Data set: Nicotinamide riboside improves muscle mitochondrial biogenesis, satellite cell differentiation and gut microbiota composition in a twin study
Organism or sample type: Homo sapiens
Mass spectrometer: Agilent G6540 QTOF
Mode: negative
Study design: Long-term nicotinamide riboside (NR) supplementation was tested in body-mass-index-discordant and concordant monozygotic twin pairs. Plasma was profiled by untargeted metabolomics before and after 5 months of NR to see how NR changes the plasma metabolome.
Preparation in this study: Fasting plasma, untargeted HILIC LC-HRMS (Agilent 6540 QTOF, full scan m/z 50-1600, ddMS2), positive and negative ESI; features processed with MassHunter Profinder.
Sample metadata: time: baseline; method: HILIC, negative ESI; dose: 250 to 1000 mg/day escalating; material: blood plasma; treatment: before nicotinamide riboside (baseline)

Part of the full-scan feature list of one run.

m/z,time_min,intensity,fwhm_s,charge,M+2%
607.003,0.09,1.2e3,4,-,-
336.989,0.10,8.9e2,4,-,-
246.986,0.11,9.7e2,6,-,-
380.992,0.12,9.6e2,4,-,-
895.011,0.12,8.5e2,2,-,-
284.993,0.12,8.2e2,4,-,-
836.999,0.12,8.1e2,4,-,-
691.000,0.13,8.9e2,7,-,-
973.004,0.13,8.6e2,18,-,-
259.001,0.14,1.2e3,6,-,-
448.992,0.14,1.1e3,7,-,-
582.993,0.15,1.1e3,12,-,-
476.991,0.15,1.1e3,6,-,-
751.014,0.15,8.3e2,5,-,-
292.987,0.16,9.2e2,10,-,-
334.993,0.17,1.2e3,17,-,-
547.000,0.17,1.2e3,16,-,-
604.997,0.17,1.1e3,7,-,-
316.992,0.17,9.0e2,5,-,-
322.990,0.17,9.0e2,3,-,-
466.990,0.18,1.0e3,4,-,-
773.001,0.18,9.3e2,13,-,-
328.992,0.18,8.4e2,10,-,-
462.994,0.19,1.2e3,13,-,-
575.005,0.19,1.2e3,9,-,-
424.990,0.19,1.1e3,11,-,-
913.006,0.19,9.2e2,15,-,-
310.997,0.19,8.3e2,4,-,-
518.998,0.20,1.3e3,7,-,-
404.992,0.20,1.1e3,4,-,-
871.004,0.20,8.3e2,17,-,-
832.997,0.20,8.2e2,10,-,-
514.993,0.21,1.2e3,2,-,-
763.009,0.21,1.1e3,6,-,-
683.001,0.21,1.1e3,19,-,-
807.002,0.21,9.6e2,15,-,-
288.996,0.21,8.2e2,12,-,-
258.997,0.22,1.3e3,5,-,-
383.000,0.22,1.3e3,3,-,-
504.993,0.22,1.2e3,4,-,-
278.990,0.22,1.1e3,10,-,-
592.995,0.22,1.1e3,12,-,-
813.001,0.22,9.1e2,6,-,-
578.993,0.23,1.1e3,7,-,-
558.996,0.23,1.1e3,11,-,-
474.991,0.23,9.5e2,9,-,-
771.005,0.23,9.1e2,19,-,-
920.993,0.23,8.0e2,9,-,-
610.991,0.24,1.0e3,5,-,-
731.001,0.24,9.6e2,19,-,-
247.000,0.24,9.2e2,9,-,-
436.999,0.25,1.1e3,7,-,-
370.999,0.25,1.1e3,4,-,-
937.007,0.25,8.6e2,10,-,-
212.996,0.25,8.3e2,9,-,-
713.008,0.26,1.0e3,8,-,-
815.006,0.26,9.8e2,13,-,-
286.987,0.26,9.0e2,9,-,-
873.002,0.26,8.2e2,18,-,-
290.991,0.27,1.2e3,12,-,-
428.989,0.27,1.1e3,10,-,-
468.999,0.28,1.1e3,4,-,-
789.010,0.28,1.1e3,12,-,-
246.983,0.28,9.2e2,7,-,-
280.992,0.28,8.4e2,4,-,-
226.992,0.29,1.2e3,7,-,-
250.995,0.29,1.0e3,13,-,-
744.995,0.29,9.2e2,7,-,-
474.998,0.31,1.1e3,5,-,-
306.997,0.31,1.1e3,11,-,-
496.994,0.31,1.0e3,8,-,-
741.008,0.31,8.6e2,4,-,-
943.000,0.31,8.2e2,6,-,-
230.989,0.31,8.2e2,9,-,-
336.990,0.32,1.0e3,10,-,-
712.997,0.32,1.0e3,3,-,-
963.009,0.32,8.6e2,7,-,-
805.007,0.32,8.0e2,10,-,-
666.996,0.33,1.1e3,4,-,-
548.994,0.34,1.1e3,5,-,-
717.000,0.35,1.1e3,12,-,-
340.995,0.35,9.8e2,2,-,-
363.000,0.35,9.7e2,4,-,-
412.990,0.35,9.1e2,5,-,-
370.999,0.36,1.1e3,6,-,-
795.008,0.37,8.8e2,6,-,-
316.987,0.38,8.8e2,4,-,-
941.009,0.38,8.6e2,17,-,-
817.012,0.38,8.0e2,5,-,-
410.990,0.39,9.5e2,5,-,-
334.989,0.41,8.7e2,6,-,-
737.003,0.44,1.2e3,40,-,-
693.002,0.44,1.2e3,29,-,-
813.004,0.44,1.1e3,30,-,-
855.006,0.44,1.1e3,22,-,-
849.006,0.44,1.0e3,48,-,-
887.004,0.44,9.9e2,28,-,-
364.994,0.45,1.3e3,17,-,-
330.994,0.45,1.3e3,6,-,-
635.007,0.45,1.2e3,13,-,-
429.000,0.45,1.2e3,4,-,-
773.005,0.45,1.2e3,36,-,-
248.998,0.45,1.1e3,4,-,-
739.006,0.45,9.9e2,20,-,-
965.005,0.45,9.1e2,4,-,-
819.005,0.46,1.3e3,28,-,-
771.006,0.46,1.3e3,35,-,-
761.006,0.46,1.3e3,27,-,-
710.998,0.46,1.3e3,17,-,-
769.006,0.46,1.2e3,29,-,-
723.010,0.46,1.2e3,4,-,-
785.003,0.46,1.1e3,33,-,-
859.009,0.46,9.9e2,52,-,-
883.005,0.46,9.9e2,8,-,-
865.006,0.46,9.8e2,19,-,-
907.011,0.46,9.7e2,30,-,-
895.004,0.46,9.6e2,18,-,-
905.007,0.46,9.6e2,40,-,-
969.004,0.46,9.3e2,25,-,-
797.006,0.46,9.2e2,20,-,-
176.998,0.46,8.9e2,6,-,-
891.009,0.46,8.5e2,53,-,-
799.003,0.47,1.3e3,26,-,-
625.000,0.47,1.3e3,15,-,-
763.007,0.47,1.3e3,13,-,-
735.004,0.47,1.3e3,30,-,-
847.005,0.47,1.3e3,13,-,-
713.004,0.47,1.2e3,53,-,-
783.008,0.47,1.2e3,18,-,-
711.009,0.47,1.2e3,18,-,-
424.992,0.47,1.2e3,27,-,-
653.002,0.47,1.2e3,30,-,-
837.005,0.47,1.2e3,10,-,-
292.991,0.47,1.2e3,17,-,-
689.005,0.47,1.2e3,33,-,-
831.005,0.47,1.1e3,10,-,-
168.990,0.47,1.1e3,5,-,-
815.011,0.47,1.1e3,21,-,-
707.005,0.47,1.1e3,13,-,-
328.996,0.47,1.1e3,4,-,-
903.009,0.47,1.1e3,21,-,-
877.008,0.47,9.8e2,57,-,-
869.005,0.47,9.7e2,10,-,-
899.007,0.47,9.7e2,22,-,-
929.006,0.47,8.9e2,20,-,-
885.008,0.47,8.4e2,26,-,-
556.995,0.48,1.2e3,21,-,-
731.004,0.48,1.2e3,26,-,-
765.005,0.48,1.2e3,28,-,-
705.006,0.48,1.2e3,17,-,-
985.015,0.48,1.1e3,20,-,-
767.004,0.48,1.1e3,45,-,-
811.011,0.48,1.1e3,9,-,-
753.003,0.48,1.1e3,31,-,-
841.005,0.48,1.1e3,31,-,-
843.009,0.48,1.1e3,13,-,-
941.008,0.48,1.1e3,5,-,-
741.004,0.48,1.1e3,35,-,-
200.998,0.48,1.0e3,4,-,-
921.010,0.48,1.0e3,12,-,-
989.001,0.48,9.7e2,4,-,-
931.004,0.48,8.7e2,8,-,-
977.012,0.48,8.6e2,17,-,-
348.992,0.49,1.3e3,13,-,-
552.997,0.49,1.3e3,12,-,-
759.008,0.49,1.1e3,12,-,-
803.006,0.49,1.1e3,29,-,-
787.004,0.49,1.1e3,26,-,-
875.004,0.49,1.0e3,12,-,-
208.984,0.49,9.8e2,5,-,-
823.006,0.49,9.5e2,7,-,-
214.999,0.49,8.6e2,7,-,-
923.010,0.49,8.5e2,31,-,-
917.002,0.49,8.5e2,5,-,-
961.003,0.49,8.3e2,10,-,-
1043.008,0.49,8.1e2,12,-,-
428.995,0.50,1.3e3,13,-,-
807.009,0.50,1.0e3,9,-,-
793.008,0.50,1.0e3,23,-,-
1053.008,0.50,8.4e2,7,-,-
389.199,0.50,8.0e2,3,-,-
410.997,0.51,1.2e3,31,-,-
867.009,0.51,1.2e3,16,-,-
362.989,0.51,1.2e3,5,-,-
911.011,0.51,9.4e2,26,-,-
975.003,0.51,9.3e2,9,-,-
945.011,0.51,9.3e2,10,-,-
236.980,0.51,8.7e2,10,-,-
113.989,0.51,8.6e2,12,-,-
833.004,0.52,1.0e3,9,-,-
284.993,0.52,8.8e2,9,-,-
943.009,0.52,8.7e2,53,-,-
360.994,0.53,1.2e3,28,-,-
745.008,0.53,1.2e3,16,-,-
651.000,0.53,9.9e2,6,-,-
289.002,0.53,9.1e2,6,-,-
594.996,0.54,1.2e3,4,-,-
342.993,0.54,1.1e3,4,-,-
212.996,0.54,1.1e3,23,-,-
653.300,0.55,1.1e3,4,-,-
